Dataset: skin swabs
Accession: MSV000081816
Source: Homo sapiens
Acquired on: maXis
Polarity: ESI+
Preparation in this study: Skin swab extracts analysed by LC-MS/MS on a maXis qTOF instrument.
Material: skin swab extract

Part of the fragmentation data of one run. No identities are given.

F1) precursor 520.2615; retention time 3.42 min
89.0472 | 61
132.1018 | 52
133.0698 | 69
133.0851 | 61
159.1039 | 56
166.0979 | 51
173.9954 | 66
181.0512 | 74
193.0458 | 100
221.1384 | 61
243.1497 | 56
277.0927 | 60
304.1206 | 51
308.2594 | 54
310.1920 | 51
330.0038 | 63
331.1607 | 64
352.0448 | 63
365.1878 | 64
424.2450 | 75
452.7468 | 70
454.2402 | 77
475.2130 | 56
511.7748 | 69
516.8055 | 68
517.2874 | 91
517.3405 | 94
518.3130 | 96

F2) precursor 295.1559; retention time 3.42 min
121.0381 | 65
121.0627 | 69
141.0448 | 86
188.1243 | 88
193.1392 | 97
230.0617 | 54
237.1160 | 100
254.1390 | 84
272.1690 | 69
276.1657 | 77
277.1606 | 82
279.1551 | 53
283.7818 | 31
293.0973 | 21

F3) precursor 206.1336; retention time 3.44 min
152.0985 | 44
170.1144 | 50
179.0332 | 27
188.1356 | 100

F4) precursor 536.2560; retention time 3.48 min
89.0596 | 18
131.0695 | 6
133.0858 | 53
177.1110 | 25
178.1155 | 6
190.1207 | 6
193.0498 | 100
194.0540 | 12
221.1382 | 11
228.1155 | 9
232.1256 | 11
237.0752 | 39
238.0754 | 12
265.1623 | 8
281.1006 | 6
283.1716 | 9
333.0622 | 33
334.0560 | 7
501.2361 | 6
516.8209 | 6
519.2430 | 50
520.2537 | 20
521.2444 | 10
525.3253 | 18
525.8360 | 6
527.3049 | 22
527.8068 | 14
533.3385 | 21

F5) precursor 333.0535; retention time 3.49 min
182.0953 | 72
183.9440 | 50
205.1234 | 72
210.1829 | 86
219.1742 | 33
225.1550 | 72
228.1095 | 83
242.0187 | 70
252.0956 | 77
271.2085 | 98
277.0818 | 88
277.2456 | 68
279.1645 | 71
287.2065 | 72
292.1228 | 100
296.2106 | 61
297.1335 | 78
302.2073 | 50
315.1628 | 35
331.1568 | 48
331.2022 | 59

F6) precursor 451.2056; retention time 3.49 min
100.1134 | 7
140.0746 | 7
155.0678 | 27
168.1202 | 13
173.0778 | 50
211.1444 | 8
217.1039 | 100
218.1080 | 18
235.1118 | 14
237.1089 | 7
239.1412 | 9
245.1411 | 12
261.1327 | 23
295.2338 | 7
316.0908 | 8
327.1357 | 9
332.7005 | 7
333.0602 | 9
345.1449 | 8
346.1563 | 7
348.1160 | 6
357.2669 | 7
374.2305 | 10
391.1974 | 7
403.9824 | 7
433.2076 | 29
434.2100 | 26
449.2890 | 9

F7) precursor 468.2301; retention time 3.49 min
87.0416 | 17
89.0594 | 20
101.0603 | 16
111.0473 | 23
131.0687 | 14
133.0833 | 17
134.0904 | 17
135.0547 | 17
173.0801 | 86
174.0860 | 14
187.1013 | 14
217.1085 | 100
233.1642 | 17
236.1402 | 17
261.1388 | 40
283.1764 | 28
309.1303 | 15
311.0918 | 15
323.1771 | 51
368.1870 | 16
433.2101 | 80
434.2029 | 21
451.2194 | 50
451.2600 | 19
452.2286 | 16
453.2862 | 14
456.9021 | 17
466.3009 | 19

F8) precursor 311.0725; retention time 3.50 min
95.0858 | 11
108.0447 | 38
111.0842 | 9
121.0427 | 7
127.0430 | 6
127.0694 | 9
139.0493 | 10
154.0665 | 11
156.0092 | 52
156.0758 | 100
163.0410 | 8
218.0202 | 53
230.0753 | 6
235.0821 | 9
238.1247 | 12
245.1016 | 27
246.1448 | 5
247.1701 | 8
250.1509 | 9
250.1762 | 7
255.1759 | 9
265.1756 | 10
287.0641 | 9
289.1379 | 9
293.0430 | 8
295.1562 | 11
295.2200 | 9
309.1692 | 14

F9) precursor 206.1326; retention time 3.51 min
76.0760 | 100
85.0621 | 45
170.1195 | 67
187.1154 | 8
188.1287 | 65
190.1490 | 20

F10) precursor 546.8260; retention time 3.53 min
89.0600 | 6
103.0391 | 31
117.0911 | 8
131.0708 | 10
133.0862 | 100
147.0643 | 8
166.0894 | 11
177.1119 | 60
178.1054 | 6
188.0659 | 6
193.0471 | 7
199.1262 | 6
201.1078 | 6
205.1033 | 9
221.1346 | 13
221.1621 | 8
239.1456 | 7
263.1484 | 10
265.1696 | 7
279.1437 | 6
302.6756 | 7
304.6952 | 6
342.1906 | 6
397.2379 | 11
419.2181 | 7
524.8273 | 7
538.3203 | 11
545.2963 | 8

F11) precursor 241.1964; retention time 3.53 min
82.9576 | 62
95.0920 | 53
113.1328 | 57
121.1499 | 24
127.0902 | 25
135.0802 | 62
159.1153 | 70
169.1412 | 74
221.0674 | 100

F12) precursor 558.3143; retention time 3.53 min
89.0597 | 53
102.0681 | 7
103.0363 | 20
103.0752 | 5
131.0709 | 5
133.0857 | 100
134.0932 | 7
155.1007 | 13
177.1113 | 66
188.1093 | 6
195.0961 | 5
221.1379 | 29
228.1233 | 5
232.1279 | 8
241.1372 | 4
243.1514 | 19
245.1389 | 7
263.1479 | 6
265.1621 | 15
283.1726 | 9
305.1558 | 4
331.2106 | 5
353.2213 | 5
375.2182 | 4
441.2773 | 6
549.3229 | 10
555.2004 | 5
555.3536 | 5

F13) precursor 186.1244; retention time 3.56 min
98.1028 | 13
99.0620 | 12
127.0904 | 23
128.1003 | 19
129.0684 | 14
139.1089 | 16
150.9937 | 14
162.8729 | 5
163.1156 | 100
164.1184 | 21

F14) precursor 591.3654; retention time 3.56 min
89.0571 | 23
103.0642 | 11
113.0611 | 13
117.0416 | 11
131.0692 | 16
133.0854 | 100
157.0836 | 20
177.1143 | 77
193.0475 | 11
199.1271 | 21
219.1351 | 17
221.1402 | 30
238.1879 | 12
265.1644 | 22
283.1765 | 37
300.2200 | 13
303.1260 | 13
318.1957 | 13
327.2090 | 16
353.2191 | 16
354.2167 | 13
365.1810 | 14
397.2446 | 32
397.7520 | 15
429.2668 | 13
569.3498 | 11
587.2944 | 14
589.3051 | 61

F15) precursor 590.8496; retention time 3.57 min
87.0449 | 5
89.0597 | 48
102.0670 | 5
117.0914 | 5
131.0706 | 13
133.0858 | 100
134.0876 | 7
175.0967 | 10
177.1130 | 58
178.1163 | 7
188.1008 | 7
199.1273 | 11
210.1178 | 15
221.1383 | 25
232.1329 | 6
243.1507 | 8
255.1558 | 5
265.1618 | 18
274.1929 | 5
276.1544 | 8
283.1776 | 6
309.1964 | 6
310.2002 | 5
317.7048 | 6
353.2162 | 11
529.3241 | 6
582.3467 | 9
589.3094 | 34

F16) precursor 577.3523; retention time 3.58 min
89.0587 | 69
103.0377 | 59
129.1021 | 36
131.0721 | 70
133.0848 | 60
135.0875 | 39
147.0691 | 38
147.1059 | 43
155.0995 | 60
177.1118 | 68
181.0126 | 39
193.0548 | 100
213.1358 | 39
227.1342 | 51
227.1727 | 42
228.1210 | 54
229.1615 | 36
243.1471 | 51
298.1967 | 40
317.6941 | 50
351.1917 | 40
365.2047 | 40
542.2650 | 52
559.3638 | 74
563.2642 | 94
568.8879 | 47
574.4516 | 47
575.8352 | 37

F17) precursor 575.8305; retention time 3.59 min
89.0601 | 83
103.0393 | 64
103.0735 | 25
133.0875 | 71
147.1036 | 35
177.1106 | 37
179.0604 | 25
193.0461 | 100
199.1310 | 32
207.1208 | 53
210.1120 | 27
226.2138 | 30
228.1168 | 52
235.1195 | 41
237.0654 | 29
237.1392 | 26
267.0510 | 32
289.1621 | 25
296.1864 | 30
319.1928 | 25
322.1945 | 24
326.7074 | 26
465.7820 | 28
512.2484 | 40
546.8286 | 24
568.8434 | 25
570.3107 | 25
573.2336 | 25

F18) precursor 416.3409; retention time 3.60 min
87.0459 | 13
89.0596 | 80
124.0795 | 14
133.0851 | 100
134.0904 | 15
146.0940 | 10
155.1021 | 16
157.0981 | 12
177.1115 | 35
179.1250 | 13
198.1329 | 15
199.1232 | 15
201.0894 | 15
203.1113 | 12
233.0631 | 17
252.1265 | 10
265.1690 | 16
266.2096 | 11
310.2049 | 11
318.2368 | 10
339.1986 | 14
378.2249 | 12
382.2231 | 12

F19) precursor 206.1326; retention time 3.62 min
76.0776 | 69
85.0676 | 100
102.0485 | 22
124.0712 | 56
170.1146 | 64
176.9570 | 74
188.1321 | 89

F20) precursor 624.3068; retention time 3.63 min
89.0600 | 19
131.0710 | 11
133.0856 | 79
135.1069 | 7
162.1278 | 8
177.1112 | 55
193.0480 | 24
199.1221 | 12
210.1159 | 7
221.1393 | 46
237.0733 | 29
243.1458 | 13
248.9154 | 7
265.1618 | 19
281.1061 | 13
298.1637 | 7
325.1284 | 20
327.1987 | 8
369.1520 | 10
410.8417 | 7
607.2947 | 14
613.8911 | 9
615.3669 | 18
615.8502 | 13
621.3912 | 17
621.8951 | 12
622.0294 | 100
622.3738 | 10

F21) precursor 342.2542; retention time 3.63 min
101.0219 | 73
106.0496 | 57
130.0504 | 36
134.1014 | 34
138.0979 | 41
140.1434 | 49
187.1124 | 75
224.1148 | 45
225.1136 | 54
229.1310 | 54
235.0264 | 48
238.0258 | 59
257.1523 | 54
259.1283 | 44
267.1839 | 46
270.0846 | 51
279.1499 | 38
281.1548 | 87
289.1736 | 38
291.1733 | 38
307.1464 | 50
309.2103 | 58
323.1809 | 39
325.1812 | 62
325.2047 | 55
334.1616 | 46
340.2035 | 100
340.3281 | 44

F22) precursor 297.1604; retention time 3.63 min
111.0831 | 19
121.0411 | 15
141.0637 | 18
143.0708 | 13
145.0982 | 19
159.9715 | 11
161.1043 | 19
169.1250 | 5
196.0763 | 10
216.1491 | 10
223.1284 | 13
233.1537 | 100
233.2096 | 10
234.1579 | 25
235.0710 | 13
239.7469 | 6
251.1665 | 27
256.1370 | 14
258.2523 | 10
261.1563 | 7
267.1198 | 11
269.1241 | 16
279.1649 | 19

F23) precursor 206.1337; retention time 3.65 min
115.0745 | 53
159.0145 | 45
161.1378 | 75
170.1109 | 95
175.1279 | 100

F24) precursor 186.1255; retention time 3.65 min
99.0622 | 11
128.0989 | 21
129.0890 | 3
143.9959 | 14
145.0867 | 14
145.1076 | 60
146.1102 | 17
151.0748 | 13
163.1134 | 88
163.9664 | 18
164.1062 | 3
169.1302 | 12
181.1289 | 16
186.1292 | 100

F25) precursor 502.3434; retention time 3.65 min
89.0625 | 29
101.0637 | 21
103.0735 | 24
133.0854 | 44
149.1044 | 11
177.1134 | 28
190.1040 | 13
192.1221 | 12
215.1293 | 40
217.1355 | 12
222.1400 | 13
233.1830 | 19
251.0585 | 17
251.1319 | 12
297.2006 | 14
302.1888 | 16
307.2076 | 15
332.2318 | 11
355.2124 | 15
396.1176 | 12
409.2807 | 27
429.8994 | 14
481.2302 | 14
485.2902 | 17
485.3364 | 100
499.2397 | 16
499.9763 | 13
500.3423 | 16

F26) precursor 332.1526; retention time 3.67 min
91.0477 | 9
120.0810 | 9
147.0259 | 8
149.0602 | 19
155.0750 | 9
161.0891 | 9
172.0954 | 9
179.1063 | 7
182.1571 | 12
198.0688 | 9
207.0792 | 10
212.0847 | 10
213.1289 | 19
215.0666 | 7
218.0904 | 9
227.1885 | 8
228.1194 | 9
258.0909 | 18
269.1920 | 18
287.1940 | 34
296.2161 | 9
297.1370 | 7
313.0739 | 10
313.1858 | 8
314.1502 | 100
315.0620 | 8
315.1505 | 45
315.1944 | 47

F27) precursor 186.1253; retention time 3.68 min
99.0584 | 12
127.0932 | 18
143.0832 | 15
143.9593 | 18
145.1047 | 26
163.1142 | 100
168.0980 | 13
181.1228 | 12
182.1330 | 11
186.1265 | 98

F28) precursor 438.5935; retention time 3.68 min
89.0594 | 76
102.0688 | 23
103.0432 | 22
124.0813 | 34
133.0837 | 100
136.0979 | 26
146.0947 | 29
155.0994 | 50
159.0474 | 21
166.1253 | 23
177.1078 | 71
179.1127 | 21
195.1339 | 21
199.1285 | 25
207.1014 | 21
208.1410 | 32
209.1024 | 21
210.1486 | 24
232.1242 | 49
257.1553 | 29
265.1532 | 28
270.9066 | 26
274.1492 | 27
275.0108 | 22
290.8285 | 27
309.1262 | 26
353.2043 | 22
419.2822 | 21

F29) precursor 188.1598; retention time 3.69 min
125.0923 | 20
127.1113 | 43
149.0635 | 15
163.1290 | 21
164.1161 | 46
165.1086 | 27
170.1316 | 26
170.1543 | 60
171.1014 | 21
171.1372 | 100

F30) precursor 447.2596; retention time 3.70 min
80.0543 | 5
87.0416 | 10
89.0601 | 49
90.0618 | 10
102.0676 | 12
103.0783 | 4
117.0966 | 4
124.0785 | 8
131.0691 | 6
133.0863 | 100
134.0867 | 7
155.1006 | 22
156.1028 | 5
175.0922 | 4
177.1123 | 83
177.1446 | 5
180.1288 | 5
199.1321 | 6
221.1397 | 18
235.1163 | 5
260.1799 | 5
265.1642 | 15
384.2613 | 5
397.2488 | 5
413.2336 | 4
415.2593 | 6
445.2663 | 5
447.2623 | 7

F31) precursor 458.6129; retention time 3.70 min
89.0576 | 47
90.0653 | 17
97.0297 | 12
102.0726 | 13
103.0399 | 11
117.0886 | 13
124.0835 | 14
131.0695 | 13
133.0863 | 86
155.0999 | 24
177.1126 | 100
188.1045 | 11
189.0887 | 11
190.1239 | 12
205.1080 | 14
210.1162 | 23
221.1364 | 40
243.1452 | 19
265.1651 | 26
287.1657 | 13
305.1633 | 12
350.2406 | 11
382.1261 | 17
395.3117 | 11
397.2352 | 19
410.7123 | 10
440.2248 | 10
443.2497 | 12

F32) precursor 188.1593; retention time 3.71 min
110.1049 | 5
127.1097 | 10
128.1132 | 5
144.1073 | 3
144.9870 | 6
145.0968 | 5
146.1096 | 6
147.0960 | 3
164.1133 | 9
170.1151 | 5
170.9816 | 4
171.1419 | 6
172.1447 | 9
182.1406 | 4
188.1627 | 100

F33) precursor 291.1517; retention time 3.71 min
97.0638 | 33
122.1041 | 21
128.0327 | 31
137.0582 | 22
155.0836 | 25
163.0694 | 29
167.0809 | 22
169.1013 | 23
172.1006 | 19
173.1412 | 12
183.1165 | 12
185.1364 | 27
199.1106 | 11
209.1317 | 43
213.0872 | 13
217.1442 | 54
218.1558 | 31
227.1359 | 26
227.2051 | 24
228.1497 | 16
228.2530 | 15
245.1552 | 100
255.1356 | 29
272.1519 | 17
273.1137 | 13
273.1442 | 36
273.1832 | 15
287.8772 | 22

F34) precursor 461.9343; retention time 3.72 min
80.0528 | 4
87.0419 | 12
89.0607 | 52
102.0672 | 5
117.0928 | 5
124.0777 | 21
131.0712 | 6
133.0862 | 100
134.0893 | 7
146.0915 | 7
155.1009 | 18
168.1042 | 5
176.1007 | 5
177.1133 | 70
195.0136 | 5
199.1134 | 5
219.1192 | 7
221.1393 | 18
230.1541 | 4
239.1487 | 4
265.1653 | 7
283.1768 | 6
309.1918 | 5
327.1950 | 6
371.2264 | 8
415.2498 | 5
453.2785 | 5
460.2665 | 5

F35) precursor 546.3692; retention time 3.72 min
85.0640 | 27
87.0438 | 31
89.0652 | 27
101.0604 | 19
103.0236 | 22
103.0755 | 29
116.0755 | 25
133.0863 | 100
147.1218 | 23
156.1060 | 19
173.0803 | 22
177.1087 | 47
265.1625 | 19
293.2029 | 21
341.1859 | 20
343.2084 | 21
367.1782 | 24
420.2744 | 18
450.1762 | 20
481.2953 | 20
496.9373 | 27
509.2759 | 30
525.2190 | 20
529.3526 | 66
542.6774 | 19
544.3245 | 24
544.3746 | 30
544.5314 | 24

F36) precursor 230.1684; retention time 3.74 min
111.0786 | 5
121.0994 | 8
131.0033 | 7
133.0995 | 7
143.1045 | 9
159.1202 | 6
166.1593 | 12
184.1664 | 6
194.1507 | 14
195.1551 | 4
212.1645 | 100
213.1389 | 6
213.1686 | 6
214.1566 | 5
214.8077 | 5
217.9456 | 3
230.1720 | 4

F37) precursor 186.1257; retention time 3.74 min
107.0512 | 9
115.0545 | 10
121.0633 | 19
127.0809 | 18
129.0154 | 14
141.0937 | 10
143.9901 | 8
145.9516 | 12
163.1149 | 100
164.1142 | 12
164.8636 | 8
181.1945 | 2
186.1288 | 67

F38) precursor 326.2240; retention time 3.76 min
76.0404 | 19
83.0456 | 10
97.0613 | 9
147.1163 | 12
149.0992 | 8
159.1211 | 11
161.1319 | 7
165.1254 | 16
181.1188 | 8
187.1465 | 8
205.2007 | 11
214.1414 | 10
215.1834 | 22
233.1899 | 39
234.1638 | 8
240.1590 | 100
240.1951 | 8
241.1611 | 18
251.1961 | 9
263.1663 | 8
274.1136 | 7
285.2713 | 10
289.1739 | 13
291.1567 | 9
291.1948 | 11
308.2206 | 55
309.2277 | 9
324.1756 | 14

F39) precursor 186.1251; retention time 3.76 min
75.0297 | 19
99.0610 | 26
100.1089 | 6
127.0958 | 19
131.1162 | 14
143.9404 | 11
145.0989 | 13
145.1217 | 19
145.9280 | 12
145.9523 | 16
163.1133 | 100
168.0989 | 13
186.1275 | 63

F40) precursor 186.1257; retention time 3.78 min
118.0356 | 10
127.0983 | 8
128.0989 | 8
143.9317 | 8
145.1044 | 48
162.9673 | 6
163.1150 | 100
164.1204 | 8
181.1246 | 29
181.9542 | 10

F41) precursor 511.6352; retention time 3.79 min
89.0601 | 38
102.0674 | 6
133.0848 | 100
134.0861 | 4
155.0971 | 9
164.1093 | 5
165.0783 | 4
175.0972 | 16
177.1122 | 51
188.1051 | 8
195.1174 | 5
199.1240 | 9
210.1176 | 6
215.1248 | 22
221.1398 | 22
230.1531 | 6
243.1482 | 9
254.1395 | 8
265.1650 | 12
283.1453 | 4
283.1767 | 10
287.1745 | 7
309.1920 | 10
353.2183 | 9
354.6981 | 4
397.2390 | 12
497.2906 | 6
504.3285 | 4

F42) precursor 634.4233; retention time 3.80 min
89.0625 | 19
117.0534 | 17
129.0997 | 12
133.0845 | 13
147.1005 | 13
178.0684 | 13
184.0928 | 12
191.1260 | 16
203.0642 | 13
205.1168 | 20
227.1421 | 14
323.1375 | 12
362.0809 | 12
369.1591 | 12
469.2308 | 16
527.9557 | 17
567.2074 | 14
590.2898 | 15
617.4135 | 20
618.4073 | 13
623.6874 | 14
631.7647 | 15
631.8591 | 13
631.9055 | 20
631.9443 | 25
632.2274 | 33
632.4161 | 17
634.4308 | 100

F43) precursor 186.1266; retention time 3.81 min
75.0261 | 10
95.0171 | 8
116.9274 | 8
126.9675 | 9
137.9603 | 7
139.0711 | 10
145.1051 | 42
145.9241 | 3
163.0029 | 7
163.0484 | 7
163.0721 | 8
163.1159 | 100
164.1164 | 14
165.1151 | 9
181.9488 | 6
186.1286 | 92

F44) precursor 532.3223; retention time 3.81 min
89.0605 | 71
102.0658 | 9
103.0392 | 17
117.0902 | 14
131.0707 | 11
133.0854 | 100
155.1010 | 10
166.0867 | 10
175.0961 | 18
177.1118 | 81
178.1158 | 13
199.1253 | 13
221.1396 | 10
235.1192 | 11
238.1731 | 9
239.1196 | 8
240.1423 | 8
243.1514 | 13
265.1666 | 22
287.1825 | 8
298.1691 | 8
309.1943 | 22
346.1979 | 8
353.2226 | 11
441.2678 | 10
451.2915 | 7
524.2773 | 12
526.6537 | 9

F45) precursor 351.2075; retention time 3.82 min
103.0522 | 61
103.0790 | 41
131.0816 | 40
161.0038 | 63
169.1019 | 58
183.0750 | 54
188.1085 | 44
193.1330 | 41
219.1357 | 44
243.1885 | 43
251.1296 | 42
251.1860 | 46
259.2098 | 44
269.1306 | 51
277.1790 | 37
279.2045 | 63
287.1968 | 90
288.2004 | 38
296.0468 | 47
306.2293 | 45
308.0661 | 43
312.1056 | 43
313.2143 | 56
317.2253 | 82
333.2076 | 84
334.2156 | 100
335.1735 | 51
349.1986 | 46

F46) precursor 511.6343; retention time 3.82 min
89.0589 | 83
96.0808 | 15
131.0687 | 21
133.0872 | 70
149.1016 | 15
155.0984 | 16
177.1122 | 100
191.0907 | 15
199.1194 | 23
219.1229 | 32
221.1449 | 15
246.1401 | 13
263.1534 | 14
265.1651 | 18
275.2000 | 15
279.1441 | 35
287.1761 | 13
329.8759 | 13
331.1808 | 13
335.1591 | 13
349.1916 | 16
405.2282 | 13
428.7028 | 14
478.2407 | 15
479.2386 | 15
497.3198 | 18
509.2857 | 15
509.3437 | 14

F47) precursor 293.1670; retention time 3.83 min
95.0849 | 5
119.0723 | 5
123.0479 | 7
123.0780 | 4
131.0879 | 7
139.0542 | 4
157.0481 | 10
167.1070 | 6
176.1624 | 4
183.1080 | 4
185.0392 | 7
191.1029 | 4
201.1701 | 8
207.1769 | 5
215.1447 | 5
219.1369 | 5
219.1728 | 7
223.1261 | 10
227.1059 | 5
229.1593 | 26
246.1620 | 7
247.1681 | 100
248.1748 | 34
257.1886 | 4
275.1660 | 9
277.1445 | 9
277.2116 | 8
291.1872 | 4

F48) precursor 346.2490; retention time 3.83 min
95.0923 | 15
109.1006 | 25
121.1024 | 22
137.1304 | 28
145.1080 | 8
171.1175 | 21
178.1709 | 17
193.1577 | 9
193.1935 | 11
214.1350 | 10
215.1261 | 13
215.1865 | 9
234.2317 | 9
235.2069 | 26
239.1824 | 10
255.0566 | 10
267.1048 | 11
287.1992 | 14
305.1672 | 9
308.2158 | 11
308.2355 | 10
310.2356 | 100
311.2483 | 25
312.6979 | 17
326.2314 | 29
327.2352 | 12
328.2477 | 87
329.2509 | 20

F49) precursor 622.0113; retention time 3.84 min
87.0458 | 23
89.0615 | 32
113.0641 | 23
133.0845 | 100
136.0808 | 27
165.0558 | 39
177.1130 | 23
210.9191 | 23
221.9520 | 26
231.1180 | 25
238.1395 | 28
243.1481 | 29
267.9441 | 35
287.9502 | 25
288.9340 | 24
299.1102 | 44
336.9627 | 25
345.1539 | 26
345.2099 | 23
393.9717 | 25
456.0042 | 36
494.0161 | 24
539.0411 | 24
540.0190 | 35
557.8071 | 30
576.0212 | 25
604.3297 | 26
610.8308 | 26

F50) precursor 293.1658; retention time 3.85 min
91.0549 | 23
109.1021 | 3
157.0477 | 54
168.0937 | 8
171.1171 | 20
173.0936 | 14
173.1379 | 15
175.1521 | 13
197.0911 | 16
199.1453 | 7
203.0961 | 100
215.1399 | 20
219.0475 | 12
219.1683 | 6
226.0396 | 11
229.1528 | 15
233.0450 | 17
247.1708 | 48
248.1753 | 8
249.1694 | 11
257.1133 | 18
273.2079 | 21
275.1328 | 17
277.1252 | 17
291.1458 | 11

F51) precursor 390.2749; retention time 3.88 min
97.0659 | 30
108.0803 | 27
125.1032 | 17
133.0876 | 19
135.1161 | 20
161.0959 | 18
225.8493 | 20
241.1900 | 18
254.1687 | 19
261.2226 | 27
267.1801 | 19
277.2181 | 21
279.1587 | 26
279.2327 | 19
292.2197 | 18
310.2249 | 22
324.6978 | 17
326.2323 | 41
336.2541 | 97
337.1454 | 28
345.0805 | 17
352.2434 | 18
354.2632 | 100
354.3203 | 23
355.2730 | 51
375.2123 | 19
388.2044 | 26
388.6881 | 25
